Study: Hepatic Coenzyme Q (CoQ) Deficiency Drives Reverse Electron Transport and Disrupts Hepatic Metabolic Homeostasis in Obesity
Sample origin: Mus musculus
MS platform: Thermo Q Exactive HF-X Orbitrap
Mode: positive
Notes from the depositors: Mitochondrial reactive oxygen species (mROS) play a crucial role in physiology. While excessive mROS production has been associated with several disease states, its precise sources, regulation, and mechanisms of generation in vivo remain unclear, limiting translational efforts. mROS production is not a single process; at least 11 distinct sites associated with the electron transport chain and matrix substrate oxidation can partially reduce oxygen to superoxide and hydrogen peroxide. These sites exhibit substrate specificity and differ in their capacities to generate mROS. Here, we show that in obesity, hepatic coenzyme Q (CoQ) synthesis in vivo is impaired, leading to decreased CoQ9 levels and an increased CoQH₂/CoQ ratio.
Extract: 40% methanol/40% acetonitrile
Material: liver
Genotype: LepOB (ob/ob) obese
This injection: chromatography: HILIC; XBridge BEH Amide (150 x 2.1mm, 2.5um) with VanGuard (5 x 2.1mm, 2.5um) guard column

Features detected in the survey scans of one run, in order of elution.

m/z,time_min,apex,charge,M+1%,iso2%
276.181,4.98,2.1e4,-,-,-
196.108,4.98,2.0e4,-,-,-
223.006,5.00,1.5e5,-,-,-
206.089,5.00,3.0e4,-,-,-
833.006,5.00,2.6e4,-,-,-
252.036,5.00,2.3e4,-,-,-
213.978,5.00,2.2e4,-,-,-
248.018,5.00,1.8e4,-,-,-
129.052,5.00,1.7e4,-,-,-
462.959,5.00,1.7e4,-,-,-
175.083,5.00,1.6e4,-,-,-
585.556,5.02,3.3e4,-,-,-
615.520,5.02,2.5e4,-,-,-
811.025,5.02,2.3e4,-,-,-
271.008,5.02,1.7e4,-,-,-
109.011,5.02,1.6e4,-,-,-
217.163,5.02,1.6e4,-,-,-
125.996,5.04,1.1e5,-,-,-
359.125,5.04,6.9e4,-,-,-
560.995,5.04,5.9e4,-,-,-
265.116,5.04,2.9e4,-,-,-
774.079,5.04,2.6e4,-,-,-
312.961,5.04,2.4e4,-,-,-
596.546,5.04,2.4e4,-,-,-
148.133,5.04,2.4e4,-,-,-
417.007,5.04,2.3e4,-,-,-
215.126,5.04,2.1e4,-,-,-
251.186,5.04,1.8e4,-,-,-
797.055,5.04,1.7e4,-,-,-
257.100,5.04,1.6e4,-,-,-
672.040,5.04,1.6e4,-,-,-
166.086,5.04,1.5e4,-,-,-
126.048,5.06,1.3e5,-,-,-
306.994,5.06,7.5e4,-,-,-
604.529,5.06,2.9e4,1,45,-
265.017,5.06,2.3e4,-,-,-
524.051,5.06,2.1e4,-,-,-
607.537,5.06,2.0e4,-,-,-
162.076,5.06,1.9e4,-,-,-
789.042,5.06,1.6e4,-,-,-
74.097,5.08,1.9e5,-,-,-
148.097,5.08,7.3e4,-,-,-
525.044,5.08,4.9e4,-,-,-
273.167,5.08,2.6e4,-,-,-
125.999,5.08,2.3e4,-,-,-
210.899,5.08,2.0e4,-,-,-
134.097,5.08,1.8e4,-,-,-
648.063,5.10,8.2e4,1,22,-
125.945,5.10,4.5e4,-,-,-
126.100,5.10,4.1e4,-,-,-
664.028,5.10,3.1e4,-,-,-
300.126,5.10,2.7e4,-,-,-
126.040,5.10,2.4e4,-,-,-
149.004,5.10,2.0e4,-,-,-
125.997,5.13,1.9e5,-,-,-
376.051,5.13,1.7e5,-,-,-
273.019,5.13,1.4e5,-,-,-
773.078,5.13,1.4e5,-,-,-
626.081,5.13,9.4e4,-,-,-
270.010,5.13,6.9e4,-,-,-
126.074,5.13,5.8e4,-,-,-
395.025,5.13,5.1e4,-,-,-
378.047,5.13,3.9e4,-,-,-
593.538,5.13,3.7e4,-,-,-
503.062,5.13,3.0e4,-,-,-
427.997,5.13,2.4e4,-,-,-
208.988,5.13,2.2e4,-,-,-
181.980,5.13,2.2e4,-,-,-
751.095,5.13,2.1e4,-,-,-
189.018,5.13,1.9e4,-,-,-
689.019,5.13,1.8e4,-,-,-
127.019,5.15,1.7e5,-,-,-
330.010,5.15,1.7e5,-,-,-
435.980,5.15,1.2e5,-,-,-
163.969,5.15,1.2e5,-,-,-
110.008,5.15,7.2e4,-,-,-
400.029,5.15,6.4e4,-,-,-
539.013,5.15,6.2e4,-,-,-
167.049,5.15,4.9e4,-,-,-
125.971,5.15,4.0e4,-,-,-
362.985,5.15,3.7e4,-,-,-
399.037,5.15,3.4e4,-,-,-
155.043,5.15,2.9e4,-,-,-
96.081,5.15,1.8e4,-,-,-
275.014,5.15,1.8e4,-,-,-
104.370,5.15,1.8e4,-,-,-
125.673,5.15,1.7e4,-,-,-
541.009,5.15,1.6e4,-,-,-
126.048,5.17,1.3e5,-,-,-
203.053,5.17,9.9e4,-,-,-
437.236,5.17,8.6e4,1,15,-
476.307,5.17,7.7e4,-,-,-
582.977,5.17,5.8e4,-,-,-
403.961,5.17,5.3e4,-,-,-
392.969,5.17,4.1e4,-,-,-
520.333,5.17,3.3e4,-,-,-
385.255,5.17,3.0e4,-,-,-
182.026,5.17,2.4e4,-,-,-
247.968,5.17,2.2e4,-,-,-
104.127,5.20,1.7e5,-,-,-
